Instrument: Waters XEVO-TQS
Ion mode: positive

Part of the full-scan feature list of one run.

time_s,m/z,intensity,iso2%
335,86.550,3.0e6,-
336,87.063,4.8e6,-
336,420.941,4.4e6,-
336,86.806,4.2e6,-
336,140.154,4.1e6,-
336,218.985,3.6e6,-
337,377.850,5.0e6,-
337,377.786,4.5e6,-
337,87.319,4.1e6,-
337,370.999,3.9e6,-
337,259.328,3.8e6,-
337,86.678,3.3e6,-
337,421.325,3.2e6,-
337,83.860,2.7e6,-
337,138.873,2.5e6,-
338,378.555,5.5e6,-
338,379.067,3.4e6,-
338,243.127,3.4e6,-
338,299.092,3.3e6,-
338,325.153,3.2e6,-
338,68.490,2.9e6,-
339,125.360,5.4e6,-
339,378.618,4.4e6,-
339,119.212,4.4e6,-
339,219.113,4.1e6,-
339,277.001,3.7e6,-
339,324.897,3.2e6,-
339,100.256,3.2e6,-
340,124.592,3.9e6,-
340,325.281,3.5e6,-
341,311.130,3.4e6,-
341,267.140,3.3e6,-
341,119.276,3.1e6,-
342,219.305,4.2e6,-
342,268.420,4.1e6,-
342,138.937,3.6e6,-
342,337.127,2.7e6,-
342,352.751,2.6e6,-
343,276.873,3.9e6,-
343,99.935,3.6e6,-
343,124.656,3.4e6,-
343,630.238,3.2e6,-
343,119.148,3.1e6,-
343,83.284,3.0e6,-
343,509.106,2.9e6,-
344,153.410,4.4e6,-
344,120.237,4.4e6,-
344,119.853,4.3e6,-
344,378.298,4.0e6,-
344,118.956,3.9e6,-
344,294.994,3.6e6,-
344,295.314,3.1e6,-
345,153.346,5.5e6,-
345,376.698,4.8e6,-
345,324.833,4.1e6,-
345,293.201,3.6e6,-
345,376.890,3.6e6,-
345,55.681,3.4e6,-
346,152.770,5.6e6,-
346,120.173,4.7e6,-
346,119.725,3.8e6,-
346,324.769,3.6e6,-
346,421.197,3.5e6,-
346,174.607,3.3e6,-
346,247.097,3.1e6,-
346,149.120,3.0e6,-
346,422.990,2.8e6,-
347,325.217,4.8e6,-
347,327.010,3.9e6,-
347,298.836,3.2e6,-
347,148.863,3.1e6,-
347,336.935,3.1e6,-
347,153.474,3.0e6,-
347,269.061,2.9e6,-
348,153.218,5.7e6,-
348,124.720,4.3e6,-
348,218.985,3.6e6,-
348,56.257,3.2e6,-
348,55.745,3.2e6,-
348,192.730,3.1e6,-
348,312.923,2.9e6,-
348,243.319,2.8e6,-
348,295.122,2.7e6,-
349,152.898,5.5e6,-
349,152.834,5.5e6,-
349,375.737,4.7e6,-
349,378.042,4.5e6,-
349,152.642,3.9e6,-
349,219.049,3.5e6,-
349,324.961,3.5e6,-
349,218.921,3.1e6,-
350,348.140,3.9e6,-
350,407.239,3.4e6,-
350,83.860,3.3e6,-
350,404.870,3.3e6,-
350,415.051,2.5e6,-
351,136.760,5.5e6,-
351,120.301,4.2e6,-
351,119.917,4.0e6,-
351,268.869,3.6e6,-
351,148.991,3.3e6,-
351,95.068,3.1e6,-
352,376.634,4.1e6,-
352,267.588,3.6e6,-
352,268.612,3.5e6,-
352,375.673,3.2e6,-
352,539.197,3.1e6,-
353,391.168,5.5e6,-
353,295.250,4.0e6,-
353,377.146,3.9e6,-
353,391.552,3.9e6,-
353,219.305,3.0e6,-
354,294.930,4.5e6,-
354,545.151,4.3e6,-
354,205.089,3.3e6,-
354,70.027,3.0e6,-
355,137.336,5.4e6,-
355,295.186,3.9e6,-
355,336.871,3.7e6,-
355,219.177,3.4e6,-
356,349.421,4.0e6,-
356,326.946,3.7e6,-
356,149.055,3.5e6,-
356,325.025,3.5e6,-
356,242.871,3.5e6,-
356,473.251,3.4e6,-
356,119.981,3.3e6,-
356,298.900,3.2e6,-
357,278.602,4.3e6,-
357,284.941,4.0e6,-
357,261.056,3.0e6,-
358,354.928,4.6e6,-
358,391.040,4.4e6,-
358,120.109,4.1e6,-
358,352.879,3.8e6,-
358,294.994,3.6e6,-
359,337.127,4.3e6,-
359,143.164,3.9e6,-
359,313.115,3.5e6,-
359,139.513,3.0e6,-
360,136.696,5.6e6,-
360,243.063,4.7e6,-
360,279.498,4.1e6,-
360,119.084,4.0e6,-
360,137.400,3.9e6,-
360,133.109,3.9e6,-
360,423.246,3.7e6,-
360,336.999,3.5e6,-
360,205.217,3.1e6,-
360,348.781,2.8e6,-
361,348.909,5.7e6,-
361,136.568,5.3e6,-
361,243.191,4.2e6,-
361,349.485,3.4e6,-
362,243.127,5.2e6,-
362,136.504,4.4e6,-
362,125.296,4.0e6,-
362,353.071,3.8e6,-
362,132.981,3.8e6,-
362,242.935,3.7e6,-
362,140.090,3.6e6,-
362,520.310,3.0e6,-
363,371.191,4.1e6,-
363,509.042,3.3e6,-
363,421.133,3.2e6,-
364,151.617,4.3e6,-
364,242.999,4.1e6,-
364,508.978,4.1e6,-
364,95.068,3.9e6,-
364,353.263,3.4e6,-
364,192.794,3.4e6,-
365,534.075,2.7e6,-
366,69.322,4.7e6,-
366,56.129,4.6e6,-
366,152.322,4.2e6,-
366,704.247,3.9e6,-
367,349.229,4.2e6,-
367,363.059,4.1e6,-
367,363.123,4.1e6,-
367,704.055,3.8e6,-
367,509.234,3.5e6,-
367,421.069,3.5e6,-
367,154.947,3.4e6,-
368,506.993,5.4e6,-
368,258.943,5.2e6,-
368,539.133,4.6e6,-
368,258.879,4.5e6,-
368,507.505,4.4e6,-
368,704.696,4.3e6,-
368,298.836,3.9e6,-
368,178.962,3.7e6,-
368,277.513,3.7e6,-
368,509.170,3.5e6,-
368,295.122,3.2e6,-
368,132.725,3.2e6,-
369,59.651,4.4e6,-
369,155.075,4.4e6,-
369,268.741,4.0e6,-
369,259.328,3.9e6,-
369,348.845,3.9e6,-
369,557.636,3.9e6,-
369,385.085,3.3e6,-
370,507.441,5.5e6,-
370,259.199,4.9e6,-
370,259.263,4.6e6,-
370,471.523,3.8e6,-
370,470.754,3.8e6,-
370,362.931,3.7e6,-
371,152.770,5.5e6,-
371,152.642,5.4e6,-
371,193.178,4.6e6,-
371,135.479,4.2e6,-
371,507.569,3.9e6,-
371,154.755,3.9e6,-
371,83.989,3.9e6,-
371,155.203,3.8e6,-
371,243.319,3.8e6,-
371,545.151,3.4e6,-
371,139.770,3.3e6,-
371,183.637,3.2e6,-
372,507.377,5.7e6,-
372,153.154,5.6e6,-
372,259.135,5.4e6,-
372,99.551,5.2e6,-
372,267.588,4.5e6,-
372,153.410,4.5e6,-
372,471.459,4.2e6,-
372,371.063,4.2e6,-
373,153.282,5.5e6,-
373,100.512,3.8e6,-
373,539.261,3.7e6,-
373,94.940,3.3e6,-
373,631.711,3.1e6,-
374,258.751,4.9e6,-
374,471.331,4.2e6,-
374,204.961,3.6e6,-
374,631.647,3.0e6,-
375,349.165,5.0e6,-
375,259.007,5.0e6,-
375,348.973,4.9e6,-
375,125.168,4.7e6,-
375,155.139,4.2e6,-
375,124.848,4.0e6,-
375,631.455,3.9e6,-
375,192.730,3.8e6,-
376,349.037,5.5e6,-
376,56.001,4.3e6,-
376,258.815,4.0e6,-
376,471.394,3.9e6,-
376,557.764,3.8e6,-
376,205.025,3.8e6,-
376,111.719,3.7e6,-
376,132.981,3.5e6,-
376,539.197,3.5e6,-
377,507.249,5.6e6,-
377,96.797,4.6e6,-
377,55.873,4.6e6,-
377,539.389,4.1e6,-
377,119.148,3.6e6,-
377,557.828,3.6e6,-
377,261.249,3.2e6,-
378,152.706,5.8e6,-
378,139.834,4.2e6,-
378,70.091,3.9e6,-
378,218.921,3.7e6,-
378,353.135,3.4e6,-
378,260.992,3.1e6,-
379,140.090,4.0e6,-
379,348.909,3.4e6,-
380,97.246,5.8e6,-
380,139.962,4.2e6,-
380,56.193,4.2e6,-
380,285.069,3.2e6,-
381,152.001,5.1e6,-
381,55.937,5.1e6,-
381,704.055,4.6e6,-
381,349.357,4.1e6,-
381,136.504,3.7e6,-
381,557.892,3.7e6,-
381,243.063,3.5e6,-
382,97.374,5.2e6,-
382,138.553,4.9e6,-
382,391.552,4.6e6,-
382,539.453,3.3e6,-
383,261.120,4.4e6,-
383,539.005,4.2e6,-
383,283.020,3.7e6,-
383,449.049,3.0e6,-
384,60.292,4.2e6,-
384,96.605,3.8e6,-
385,97.053,5.6e6,-
385,259.007,4.8e6,-
385,391.616,4.5e6,-
385,140.218,4.2e6,-
385,55.809,4.1e6,-
385,139.770,3.7e6,-
386,96.733,5.7e6,-
386,242.935,4.0e6,-
386,192.666,3.6e6,-
386,123.055,3.1e6,-
387,96.989,5.3e6,-
387,218.985,3.9e6,-
387,103.074,3.3e6,-
388,445.976,4.7e6,-
388,139.577,4.4e6,-
388,324.897,4.2e6,-
388,557.764,4.2e6,-
388,193.242,4.1e6,-
388,539.325,4.0e6,-
388,326.882,3.8e6,-
388,370.935,3.6e6,-
389,125.168,5.5e6,-
389,557.700,5.5e6,-
389,445.848,4.4e6,-
389,151.745,4.1e6,-
389,258.943,3.9e6,-
389,285.325,3.5e6,-
389,295.250,3.1e6,-
390,192.922,5.2e6,-
390,445.912,4.7e6,-
390,175.376,4.3e6,-
390,55.745,3.7e6,-
391,446.168,5.7e6,-
391,446.232,5.7e6,-
391,446.552,5.6e6,-
391,446.104,5.4e6,-
391,193.306,5.0e6,-
391,446.616,4.6e6,-
391,59.779,4.3e6,-
391,68.618,3.9e6,-
391,446.680,3.8e6,-
392,446.488,4.8e6,-
392,136.888,3.4e6,-
393,219.113,5.0e6,-
393,55.873,4.4e6,-
393,140.154,4.1e6,-
393,124.784,3.8e6,-
394,96.925,5.3e6,-
394,349.101,5.1e6,-
394,539.069,5.0e6,-
394,153.090,4.8e6,-
394,490.090,4.5e6,-
394,268.548,3.9e6,-
396,385.085,3.8e6,-
396,260.800,3.6e6,-
396,473.187,3.1e6,-
397,507.441,3.9e6,-
398,226.029,4.3e6,-
398,112.232,4.1e6,-
398,260.864,4.0e6,-
398,60.292,3.6e6,-
399,96.861,5.5e6,-
399,268.484,5.2e6,-
399,539.325,4.9e6,-
399,152.257,4.6e6,-
399,631.775,4.3e6,-
399,226.093,3.8e6,-
399,123.183,3.7e6,-
400,193.050,4.9e6,-
400,123.247,3.7e6,-
400,179.282,3.6e6,-
400,263.234,3.6e6,-
401,539.197,4.8e6,-
401,192.794,4.7e6,-
401,148.991,3.9e6,-
401,539.069,3.7e6,-
401,258.687,3.4e6,-
401,557.892,3.2e6,-
402,192.986,5.0e6,-
402,192.730,4.7e6,-
402,193.306,4.5e6,-
402,215.015,4.3e6,-
402,136.888,4.1e6,-
403,55.937,4.2e6,-
403,122.991,4.1e6,-
403,385.149,3.7e6,-
403,337.959,3.2e6,-
404,338.280,5.3e6,-
404,205.345,5.0e6,-
404,470.818,4.9e6,-
404,338.152,4.7e6,-
404,124.784,4.3e6,-
404,506.993,4.0e6,-
405,56.001,5.7e6,-
405,174.543,5.0e6,-
405,539.453,4.9e6,-
405,59.844,4.9e6,-
405,226.157,3.5e6,-
406,113.192,5.0e6,-
406,116.138,3.9e6,-
406,572.426,3.7e6,-
406,338.664,3.6e6,-
407,219.049,4.6e6,-
407,112.168,4.5e6,-
407,95.132,4.5e6,-
407,112.104,4.5e6,-
407,218.985,4.2e6,-
407,514.292,4.0e6,-
407,514.548,4.0e6,-
408,168.524,5.2e6,-
